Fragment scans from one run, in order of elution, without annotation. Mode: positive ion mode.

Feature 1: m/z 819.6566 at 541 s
BEGIN PEAKS
312.2978, 16
311.2941, 90
284.2655, 9
283.2631, 50
256.2354, 8
255.2317, 48
228.2032, 14
227.2001, 100
END PEAKS

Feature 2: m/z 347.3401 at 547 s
BEGIN PEAKS
347.3437, 100
332.3098, 5
290.2836, 6
283.2674, 5
186.1078, 5
149.1107, 11
138.1118, 5
137.1055, 28
136.0951, 4
77.0055, 5
END PEAKS

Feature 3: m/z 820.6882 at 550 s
BEGIN PEAKS
820.6865, 100
818.6678, 12
311.2929, 10
310.2817, 5
309.2805, 22
284.2602, 2
283.2643, 7
256.2334, 5
255.2318, 44
227.2001, 9
END PEAKS

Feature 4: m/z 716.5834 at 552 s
BEGIN PEAKS
416.2970, 5
415.3032, 32
414.3007, 100
339.2715, 11
321.2555, 5
257.1923, 7
215.1815, 14
211.1496, 6
173.1325, 6
119.0844, 5
END PEAKS

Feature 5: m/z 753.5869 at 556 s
BEGIN PEAKS
753.5864, 100
751.6271, 1
751.4786, 1
709.3800, 1
311.2935, 1
283.2585, 1
256.2245, 1
255.2288, 1
151.0811, 1
END PEAKS

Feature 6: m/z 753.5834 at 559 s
BEGIN PEAKS
753.5848, 100
311.2924, 1
309.2752, 1
255.2322, 1
227.2011, 1
END PEAKS

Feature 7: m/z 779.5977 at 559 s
BEGIN PEAKS
779.5996, 100
777.6628, 14
776.6579, 20
693.9882, 1
310.2771, 2
309.2908, 1
283.2618, 1
257.2447, 1
255.2289, 5
227.2030, 3
END PEAKS

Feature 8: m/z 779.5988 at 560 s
BEGIN PEAKS
779.6009, 100
777.6735, 11
776.6574, 17
311.2913, 2
309.2415, 2
281.2426, 2
255.2312, 2
228.2050, 2
227.1967, 4
165.0844, 3
END PEAKS

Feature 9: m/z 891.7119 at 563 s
BEGIN PEAKS
311.2942, 10
285.2665, 3
284.2668, 18
283.2629, 100
256.2341, 3
255.2319, 11
END PEAKS

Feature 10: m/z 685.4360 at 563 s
BEGIN PEAKS
685.4391, 100
664.4482, 3
608.3890, 2
440.2142, 2
416.3340, 2
328.0957, 2
327.0721, 3
311.2895, 2
252.0591, 2
175.1523, 2
END PEAKS

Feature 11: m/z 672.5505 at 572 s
BEGIN PEAKS
417.3195, 24
416.3142, 100
342.2857, 5
341.2814, 21
323.2705, 7
177.1278, 4
159.1156, 3
149.1304, 5
135.1153, 3
76.0382, 3
END PEAKS

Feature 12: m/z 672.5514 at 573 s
BEGIN PEAKS
418.3183, 4
417.3141, 24
416.3110, 100
341.2823, 20
323.2733, 4
227.1813, 5
163.1446, 4
158.0793, 4
149.1315, 5
135.1169, 5
END PEAKS

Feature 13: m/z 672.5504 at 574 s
BEGIN PEAKS
417.3118, 23
416.3130, 100
342.2864, 4
341.2813, 15
323.2728, 8
175.1464, 5
163.1448, 4
147.1130, 4
135.1152, 6
76.0394, 5
END PEAKS

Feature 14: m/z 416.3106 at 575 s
BEGIN PEAKS
416.3146, 100
414.4131, 19
397.3799, 20
341.2757, 26
323.2737, 10
131.0834, 13
121.1021, 11
105.0713, 14
85.0652, 15
76.0384, 15
END PEAKS

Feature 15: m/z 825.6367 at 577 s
BEGIN PEAKS
825.6371, 100
821.6854, 2
570.4050, 1
569.4003, 1
284.2628, 2
283.2598, 4
END PEAKS

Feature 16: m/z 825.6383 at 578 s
BEGIN PEAKS
825.6381, 100
821.6811, 2
569.3985, 1
284.2644, 3
283.2598, 3
END PEAKS

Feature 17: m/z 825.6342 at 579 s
BEGIN PEAKS
825.6395, 100
823.5850, 1
822.7076, 1
794.4374, 1
794.1443, 1
745.3743, 1
284.2635, 4
283.2562, 4
256.2275, 1
157.1184, 1
END PEAKS

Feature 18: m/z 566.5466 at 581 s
BEGIN PEAKS
550.5425, 4
549.5355, 14
548.5391, 34
530.5300, 8
518.5274, 6
282.2774, 13
265.2692, 18
264.2672, 100
252.2733, 6
82.0661, 3
END PEAKS

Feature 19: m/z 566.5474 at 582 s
BEGIN PEAKS
549.5501, 9
548.5356, 47
531.5358, 5
530.5303, 12
518.5334, 5
282.2779, 16
266.2748, 4
265.2715, 16
264.2672, 100
252.2663, 13
END PEAKS

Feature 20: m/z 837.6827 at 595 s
BEGIN PEAKS
837.6802, 100
835.6878, 1
834.7150, 1
833.7263, 1
312.2955, 2
311.2957, 3
297.2791, 1
END PEAKS

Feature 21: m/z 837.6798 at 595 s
BEGIN PEAKS
837.6801, 100
835.5762, 1
834.7100, 1
833.7280, 1
553.3981, 1
312.3005, 2
311.2937, 3
283.2614, 1
END PEAKS

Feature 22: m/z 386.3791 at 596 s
BEGIN PEAKS
386.3765, 100
383.3259, 5
338.3535, 6
301.2914, 6
228.1709, 7
203.1804, 5
119.0879, 6
106.0712, 7
95.0860, 11
81.0526, 6
END PEAKS

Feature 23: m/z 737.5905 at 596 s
BEGIN PEAKS
737.5908, 100
735.4694, 1
481.3523, 1
284.2661, 1
283.2597, 1
END PEAKS

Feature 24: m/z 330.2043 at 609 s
BEGIN PEAKS
330.2044, 19
230.1473, 20
208.1239, 16
207.1226, 100
166.1053, 23
165.1164, 60
148.0838, 52
124.0873, 56
97.0640, 14
83.0603, 16
END PEAKS

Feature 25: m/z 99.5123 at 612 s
BEGIN PEAKS
98.0057, 21
97.0097, 100
90.9427, 4
89.9525, 6
89.0833, 4
88.0031, 16
87.0020, 10
78.9988, 6
75.9442, 4
END PEAKS

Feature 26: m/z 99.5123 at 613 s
BEGIN PEAKS
98.0080, 13
97.0393, 4
97.0091, 100
96.0091, 14
88.0030, 29
87.0037, 39
END PEAKS

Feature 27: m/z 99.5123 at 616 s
BEGIN PEAKS
98.0045, 4
97.9945, 3
97.0096, 100
96.0091, 66
89.9492, 6
88.1182, 4
88.0051, 38
87.0047, 70
79.0151, 4
77.9987, 12
END PEAKS

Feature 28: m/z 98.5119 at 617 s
BEGIN PEAKS
96.1190, 13
96.0681, 15
96.0083, 81
88.0055, 9
87.0035, 100
86.0085, 14
END PEAKS

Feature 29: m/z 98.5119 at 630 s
BEGIN PEAKS
97.0089, 15
96.0888, 4
96.0095, 100
95.0120, 7
90.9521, 15
87.0041, 95
77.0014, 10
END PEAKS

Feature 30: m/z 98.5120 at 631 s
BEGIN PEAKS
96.0096, 100
95.0134, 48
87.0804, 10
87.0020, 54
86.0060, 11
77.9994, 9
74.9525, 7
END PEAKS

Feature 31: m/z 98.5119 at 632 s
BEGIN PEAKS
96.0088, 100
95.0115, 21
87.0043, 59
END PEAKS

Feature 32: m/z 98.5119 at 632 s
BEGIN PEAKS
96.0090, 100
95.0138, 24
91.9482, 8
90.9497, 11
88.9523, 10
87.0034, 54
86.9695, 10
86.0051, 18
END PEAKS

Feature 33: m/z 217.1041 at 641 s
BEGIN PEAKS
217.1037, 100
193.9596, 14
176.9787, 11
169.9531, 11
158.9947, 10
153.9536, 11
151.0060, 16
148.9738, 14
113.9575, 11
96.9373, 15
END PEAKS

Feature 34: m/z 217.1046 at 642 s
BEGIN PEAKS
217.1046, 100
193.9844, 20
187.9195, 8
170.9202, 9
151.9422, 6
146.9580, 7
133.9270, 5
132.9955, 10
127.9783, 8
END PEAKS

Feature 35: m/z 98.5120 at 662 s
BEGIN PEAKS
96.0089, 100
95.0131, 8
90.9526, 14
87.0049, 89
86.0064, 11
END PEAKS

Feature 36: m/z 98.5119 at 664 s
BEGIN PEAKS
96.0089, 100
95.0104, 16
93.0954, 9
93.0778, 4
90.9483, 14
88.0027, 9
87.0042, 90
86.8867, 4
86.0053, 26
END PEAKS

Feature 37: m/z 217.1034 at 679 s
BEGIN PEAKS
217.1036, 100
194.9871, 9
176.9789, 6
170.9560, 9
169.9499, 16
154.9636, 6
151.9395, 25
139.9868, 5
133.9293, 13
92.9003, 11
END PEAKS

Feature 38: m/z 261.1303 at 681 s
BEGIN PEAKS
261.1299, 100
252.8913, 5
226.8849, 9
214.9228, 11
184.1692, 12
182.1969, 16
163.0354, 14
139.9867, 9
129.0912, 22
109.1075, 11
END PEAKS

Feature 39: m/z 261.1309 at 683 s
BEGIN PEAKS
261.1293, 100
259.1162, 11
226.8921, 7
218.8658, 7
206.9096, 5
199.1634, 12
197.8751, 6
193.1353, 12
170.0903, 9
147.0924, 7
END PEAKS

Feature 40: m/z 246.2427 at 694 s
BEGIN PEAKS
246.2452, 100
228.2350, 10
106.0876, 13
83.0834, 7
END PEAKS

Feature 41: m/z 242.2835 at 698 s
BEGIN PEAKS
242.2818, 100
200.0797, 11
99.1163, 10
85.0989, 8
END PEAKS

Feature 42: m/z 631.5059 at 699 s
BEGIN PEAKS
631.5079, 100
542.4778, 9
541.4795, 25
488.4084, 10
387.3817, 9
386.3787, 87
228.1241, 8
200.1287, 12
182.1131, 9
109.1025, 9
END PEAKS

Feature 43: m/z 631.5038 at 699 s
BEGIN PEAKS
631.5042, 100
542.4642, 6
541.4699, 16
483.3977, 4
400.3936, 4
387.3773, 9
386.3790, 45
246.1279, 6
200.1286, 4
182.1165, 5
END PEAKS

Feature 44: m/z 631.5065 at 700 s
BEGIN PEAKS
631.5028, 100
629.6110, 6
628.6141, 5
542.4704, 5
541.4735, 30
387.3810, 19
386.3799, 65
246.1326, 8
200.1258, 7
182.1168, 5
END PEAKS

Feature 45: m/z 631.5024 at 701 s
BEGIN PEAKS
631.5059, 100
628.6175, 14
542.4708, 11
541.4754, 27
410.3690, 8
387.3848, 20
386.3795, 72
228.1230, 7
200.1261, 7
102.0536, 7
END PEAKS

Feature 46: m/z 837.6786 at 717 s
BEGIN PEAKS
837.6785, 100
834.7327, 2
834.5617, 1
553.3962, 2
312.2980, 5
311.2964, 6
233.1710, 2
188.1510, 2
180.1050, 1
117.0926, 2
END PEAKS

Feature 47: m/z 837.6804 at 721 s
BEGIN PEAKS
837.6790, 100
836.0428, 1
835.5759, 16
834.7315, 2
833.7307, 3
313.3011, 1
312.3037, 4
311.2937, 5
184.0782, 1
117.0919, 2
END PEAKS

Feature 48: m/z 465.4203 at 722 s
BEGIN PEAKS
465.4225, 100
463.4003, 4
462.4136, 2
407.3438, 9
341.2914, 4
326.2683, 5
325.2654, 25
300.2857, 4
105.0685, 3
83.0829, 2
END PEAKS

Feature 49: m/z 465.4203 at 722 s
BEGIN PEAKS
465.4207, 100
462.4071, 4
435.3819, 2
407.3459, 5
341.2930, 3
326.2692, 3
325.2643, 20
299.2431, 3
231.1887, 3
110.0819, 2
END PEAKS

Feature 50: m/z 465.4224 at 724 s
BEGIN PEAKS
465.4210, 100
463.4037, 2
407.3409, 4
339.2796, 2
336.2677, 1
326.2649, 3
325.2657, 14
299.2477, 4
124.0958, 2
123.0922, 3
END PEAKS

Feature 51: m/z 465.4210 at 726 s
BEGIN PEAKS
465.4196, 100
463.4074, 2
463.3632, 1
407.3439, 3
339.2738, 1
326.2684, 4
325.2625, 14
299.2450, 2
285.2361, 2
175.1186, 1
END PEAKS

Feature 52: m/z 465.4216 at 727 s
BEGIN PEAKS
465.4207, 100
463.4053, 4
407.3508, 2
367.3008, 1
326.2673, 4
325.2657, 18
299.2432, 2
257.1941, 1
243.1867, 2
113.9660, 1
END PEAKS

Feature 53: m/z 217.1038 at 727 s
BEGIN PEAKS
217.1036, 100
82.0532, 18
END PEAKS

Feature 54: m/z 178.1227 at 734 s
BEGIN PEAKS
178.1192, 100
164.0242, 4
119.0510, 17
91.0513, 8
END PEAKS

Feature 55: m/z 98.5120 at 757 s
BEGIN PEAKS
96.0107, 100
87.1117, 14
87.0039, 69
86.0059, 21
END PEAKS

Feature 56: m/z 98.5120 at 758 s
BEGIN PEAKS
96.0094, 100
95.0121, 31
88.0076, 10
87.0043, 68
86.0051, 15
END PEAKS

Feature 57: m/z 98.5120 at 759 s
BEGIN PEAKS
96.0088, 100
95.0126, 13
90.9541, 7
88.0047, 20
87.0033, 60
86.9114, 12
86.0092, 15
77.9940, 8
END PEAKS

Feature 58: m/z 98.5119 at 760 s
BEGIN PEAKS
97.0092, 13
96.0091, 100
95.0132, 9
88.9543, 13
88.0050, 13
87.0037, 72
86.0033, 14
END PEAKS

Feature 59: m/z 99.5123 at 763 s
BEGIN PEAKS
97.0081, 100
96.9810, 9
96.0083, 57
90.9474, 6
88.0010, 6
87.0037, 81
END PEAKS

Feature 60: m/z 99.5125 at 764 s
BEGIN PEAKS
98.0087, 4
97.0096, 100
96.9506, 2
96.0088, 56
90.9480, 7
88.0048, 16
87.0606, 4
87.0038, 42
79.0010, 4
74.9370, 3
END PEAKS

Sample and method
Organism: Homo sapiens
Acquired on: maXis
Method: maXis QTOF LC-MS
Treatment: diet with fewer than 10 types of plants
Study: American Gut Project - Subset of High vs Low Plant Eaters - MZmine Processing for FBMN
Accession: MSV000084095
